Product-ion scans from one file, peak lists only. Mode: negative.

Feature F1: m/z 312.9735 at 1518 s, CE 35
268.964=100%; 269.931=2%

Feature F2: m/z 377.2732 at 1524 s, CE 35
298.144=100%; 329.246=34%; 308.915=19%; 240.928=17%; 349.272=13%; 308.846=10%; 309.173=6%; 269.248=5%; 330.249=5%; 327.230=4%; 345.210=4%; 330.827=3%; 104.953=2%; 350.277=2%

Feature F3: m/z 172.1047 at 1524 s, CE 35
156.019=100%; 156.945=66%

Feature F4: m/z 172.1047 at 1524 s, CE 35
156.042=100%; 156.979=69%

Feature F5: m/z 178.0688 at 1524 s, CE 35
134.085=100%

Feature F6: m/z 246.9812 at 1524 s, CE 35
180.933=100%; 131.067=16%; 178.047=3%

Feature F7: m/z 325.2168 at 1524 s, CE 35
182.981=100%; 183.986=5%; 170.038=5%; 183.948=5%; 198.094=3%; 197.007=3%

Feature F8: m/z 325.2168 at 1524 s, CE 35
182.976=100%; 184.005=6%; 184.020=6%; 197.075=3%

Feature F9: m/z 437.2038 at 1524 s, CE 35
369.147=100%; 370.122=23%

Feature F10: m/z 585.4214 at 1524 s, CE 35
457.362=100%; 458.365=20%; 347.170=11%; 471.379=7%; 429.328=7%; 375.203=6%; 219.110=5%; 255.259=4%; 413.007=3%; 247.145=3%; 369.013=3%; 227.225=2%; 448.992=2%

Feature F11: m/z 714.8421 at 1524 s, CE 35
578.868=100%; 442.894=51%; 510.881=41%; 646.856=36%; 306.919=13%; 374.906=10%; 452.923=6%; 548.920=5%; 578.779=5%; 579.872=4%; 279.233=3%; 646.789=3%; 511.885=3%; 238.932=2%; 316.947=2%; 588.896=2%; 646.698=2%

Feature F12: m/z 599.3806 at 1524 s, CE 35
471.332=100%; 375.165=24%; 443.301=23%; 472.335=18%; 283.263=12%; 247.118=11%; 532.234=9%; 485.348=9%; 241.217=9%; 419.256=9%; 315.048=5%; 241.011=5%; 432.931=4%; 457.316=4%; 389.181=4%; 229.107=4%; 444.304=3%; 429.285=3%; 376.168=2%

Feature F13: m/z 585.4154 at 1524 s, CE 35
457.355=100%; 458.359=20%; 347.164=13%; 471.372=6%; 219.104=5%; 429.322=5%; 375.197=4%; 255.253=4%; 413.001=3%; 369.007=3%; 448.985=2%; 247.138=2%

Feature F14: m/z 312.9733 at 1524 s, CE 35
268.958=100%

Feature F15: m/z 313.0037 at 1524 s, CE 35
268.918=100%

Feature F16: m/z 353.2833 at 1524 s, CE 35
353.282=100%; 335.270=36%; 279.203=23%; 338.257=10%; 297.215=7%; 336.274=5%; 337.250=4%; 273.159=3%; 280.206=3%; 296.207=3%; 335.164=2%; 309.182=2%; 293.207=2%; 339.261=1%; 183.030=1%; 295.200=1%; 281.182=1%; 298.219=1%

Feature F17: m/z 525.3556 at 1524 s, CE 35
479.345=100%; 457.361=69%; 480.349=22%; 458.365=15%; 241.094=4%; 388.896=2%

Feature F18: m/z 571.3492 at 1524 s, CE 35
457.316=100%; 443.301=20%; 458.320=17%; 255.232=5%; 434.862=4%; 219.087=4%; 444.304=3%; 502.849=3%; 471.332=3%

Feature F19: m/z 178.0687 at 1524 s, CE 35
133.969=100%

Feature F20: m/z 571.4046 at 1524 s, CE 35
457.362=100%; 443.345=20%; 458.365=19%; 434.905=6%; 255.260=5%; 502.898=4%; 444.348=4%; 219.111=3%

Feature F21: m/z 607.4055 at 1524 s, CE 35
479.346=100%; 369.154=63%; 480.349=21%; 589.392=18%; 351.141=14%; 493.362=11%; 255.260=8%; 241.095=8%; 457.362=7%; 370.157=7%; 590.395=4%; 550.298=4%; 397.188=3%; 494.366=2%; 540.234=2%

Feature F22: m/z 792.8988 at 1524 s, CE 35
698.909=100%; 699.912=9%; 656.884=6%; 520.909=6%; 588.896=4%; 532.924=2%

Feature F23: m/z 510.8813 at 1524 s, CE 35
374.906=100%; 442.055=46%; 442.892=40%; 443.173=21%; 306.919=20%; 238.931=15%; 420.209=14%; 430.295=11%; 443.058=11%; 465.208=9%; 475.212=9%; 442.956=7%; 384.934=6%; 300.809=6%; 298.144=4%; 375.909=4%; 374.810=4%; 421.212=4%; 369.174=4%; 431.299=3%; 466.875=3%; 443.897=3%

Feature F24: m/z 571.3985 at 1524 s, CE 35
457.356=100%; 443.339=25%; 458.359=19%; 434.899=9%; 435.182=6%; 502.893=5%; 255.253=5%; 471.372=4%; 219.104=4%; 444.342=3%

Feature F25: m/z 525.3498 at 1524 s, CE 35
479.339=100%; 457.355=68%; 480.343=22%; 458.359=15%; 241.088=5%; 458.081=4%; 505.012=3%; 457.068=3%; 388.890=2%; 167.044=2%

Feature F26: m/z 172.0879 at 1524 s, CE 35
155.997=100%; 156.992=66%; 131.066=2%

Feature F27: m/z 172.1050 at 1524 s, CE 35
156.035=100%; 156.984=67%

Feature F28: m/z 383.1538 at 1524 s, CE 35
339.199=100%; 358.181=82%; 325.184=64%; 365.178=22%; 172.991=22%; 337.904=21%; 340.201=20%; 187.007=20%; 314.872=18%; 314.783=16%; 246.962=16%; 116.928=15%; 321.189=14%; 337.347=13%; 326.187=12%; 315.877=10%; 303.087=8%; 314.854=8%; 247.890=7%; 304.119=7%; 302.938=5%; 336.912=5%

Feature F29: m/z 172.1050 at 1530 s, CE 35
155.946=100%; 156.964=68%

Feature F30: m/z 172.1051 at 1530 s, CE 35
156.051=100%; 157.000=65%

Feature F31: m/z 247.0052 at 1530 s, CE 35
180.962=100%; 131.025=15%

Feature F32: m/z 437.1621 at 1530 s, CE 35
369.113=100%; 370.084=20%

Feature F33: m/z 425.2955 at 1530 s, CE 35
425.295=100%; 367.190=33%; 368.194=6%; 288.883=3%; 357.908=3%; 361.179=2%; 405.010=1%; 381.207=1%; 367.244=1%

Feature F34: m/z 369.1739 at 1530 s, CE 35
168.989=100%; 218.986=72%; 118.992=4%; 169.992=3%; 219.989=2%

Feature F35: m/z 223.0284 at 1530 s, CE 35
206.992=100%; 207.004=54%; 96.958=34%; 143.047=23%; 74.990=18%; 207.991=10%; 79.956=9%; 163.003=8%; 199.846=6%; 149.006=5%; 93.000=5%; 179.906=4%; 136.989=4%; 212.873=3%

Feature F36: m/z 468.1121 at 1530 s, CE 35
341.197=100%; 340.189=30%; 326.172=28%; 400.870=22%; 342.200=22%; 341.192=18%; 400.120=13%; 285.128=10%; 324.190=9%; 316.979=8%; 299.144=7%; 384.971=6%; 327.174=6%; 340.184=6%; 332.877=6%; 450.099=5%; 326.167=5%; 439.215=4%; 248.985=3%; 333.168=3%; 400.958=2%; 449.223=2%

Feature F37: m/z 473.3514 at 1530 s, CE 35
311.233=100%; 323.234=62%; 312.236=14%; 324.237=9%; 149.113=7%

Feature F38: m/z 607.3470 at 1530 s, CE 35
479.298=100%; 369.116=53%; 480.301=18%; 589.335=16%; 351.105=12%; 493.314=10%; 255.232=8%; 457.316=7%; 241.069=7%; 370.119=5%; 590.339=4%; 397.147=2%

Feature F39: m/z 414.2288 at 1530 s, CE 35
357.158=100%; 358.161=19%; 369.979=4%

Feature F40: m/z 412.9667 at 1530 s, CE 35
368.976=100%; 357.158=92%; 187.007=8%; 369.979=7%; 194.081=4%; 218.986=3%

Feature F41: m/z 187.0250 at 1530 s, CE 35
107.060=100%; 79.965=75%; 80.973=52%; 125.109=10%; 156.072=3%; 142.958=3%; 157.080=2%

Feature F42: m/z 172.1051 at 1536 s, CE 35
156.025=100%; 157.030=68%

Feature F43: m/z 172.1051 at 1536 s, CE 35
155.935=100%; 156.981=65%

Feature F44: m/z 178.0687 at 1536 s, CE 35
134.094=100%

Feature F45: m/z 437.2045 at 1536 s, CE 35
369.142=100%; 370.111=20%

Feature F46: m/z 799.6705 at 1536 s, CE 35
799.668=100%; 728.595=5%; 449.314=3%; 755.549=1%

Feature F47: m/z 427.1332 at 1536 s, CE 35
369.084=100%; 370.072=23%

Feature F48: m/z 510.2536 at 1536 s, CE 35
430.296=100%; 374.906=23%; 431.299=20%; 442.893=11%; 369.174=10%; 306.919=6%; 412.285=6%; 370.177=4%; 238.931=4%; 466.263=2%; 465.283=2%

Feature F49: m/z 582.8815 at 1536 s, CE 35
446.905=100%; 416.961=56%; 514.891=54%; 378.918=37%; 515.130=33%; 250.976=26%; 310.931=23%; 446.817=18%; 514.808=14%; 447.143=12%; 223.001=10%; 462.268=9%; 378.830=8%; 379.155=6%; 283.264=6%; 420.260=6%; 435.146=6%; 242.943=5%; 463.274=5%; 297.038=5%; 284.268=5%; 514.130=3%

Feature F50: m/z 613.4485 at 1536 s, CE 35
485.389=100%; 457.355=82%; 403.231=37%; 471.372=25%; 375.197=23%; 486.392=23%; 480.337=22%; 481.339=20%; 389.213=20%; 545.091=18%; 458.359=18%; 247.138=17%; 443.338=15%; 482.335=13%; 229.126=11%; 499.405=9%; 255.253=9%; 227.219=8%; 427.169=6%; 476.929=5%; 544.922=5%; 261.155=5%

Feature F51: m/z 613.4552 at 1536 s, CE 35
485.395=100%; 457.361=71%; 403.237=27%; 486.399=23%; 471.379=20%; 375.203=20%; 389.220=20%; 480.344=18%; 481.346=18%; 458.365=14%; 247.144=13%; 545.099=12%; 443.344=12%; 482.340=10%; 229.132=9%; 255.259=8%; 499.412=6%; 227.225=6%; 476.935=5%; 595.440=4%; 404.241=4%; 261.161=3%

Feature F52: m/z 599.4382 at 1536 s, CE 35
471.378=100%; 485.395=24%; 472.382=20%; 532.286=15%; 443.344=12%; 375.203=11%; 283.293=9%; 247.144=8%; 457.362=7%; 419.298=6%; 486.399=5%; 241.242=5%; 361.186=4%; 229.132=4%; 315.080=3%; 241.037=3%; 255.259=3%; 432.975=3%; 219.110=2%; 444.348=2%; 462.922=2%

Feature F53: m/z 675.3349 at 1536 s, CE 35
607.345=100%; 608.348=22%

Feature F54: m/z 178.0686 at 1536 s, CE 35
134.014=100%

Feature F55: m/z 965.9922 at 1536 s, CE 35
698.909=100%; 532.923=8%; 699.912=7%

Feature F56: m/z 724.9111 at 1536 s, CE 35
532.924=100%; 366.939=37%; 588.896=11%; 452.922=7%; 533.927=6%; 520.908=4%; 486.350=4%; 485.347=2%

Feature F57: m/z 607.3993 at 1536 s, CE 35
479.339=100%; 369.147=35%; 480.343=20%; 589.386=14%; 255.253=8%; 457.355=7%; 351.134=7%; 241.088=6%; 493.356=5%; 550.292=4%; 370.151=4%; 590.389=3%

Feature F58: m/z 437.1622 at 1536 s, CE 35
369.148=100%; 370.088=5%; 370.106=4%

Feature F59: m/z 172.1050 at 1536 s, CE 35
155.955=100%; 156.963=67%

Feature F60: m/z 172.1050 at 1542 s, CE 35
155.951=100%; 157.003=70%

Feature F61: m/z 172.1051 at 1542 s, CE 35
155.970=100%; 157.003=67%

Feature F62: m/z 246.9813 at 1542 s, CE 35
180.949=100%; 131.050=21%; 178.051=2%

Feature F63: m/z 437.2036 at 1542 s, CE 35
369.117=100%; 370.127=21%
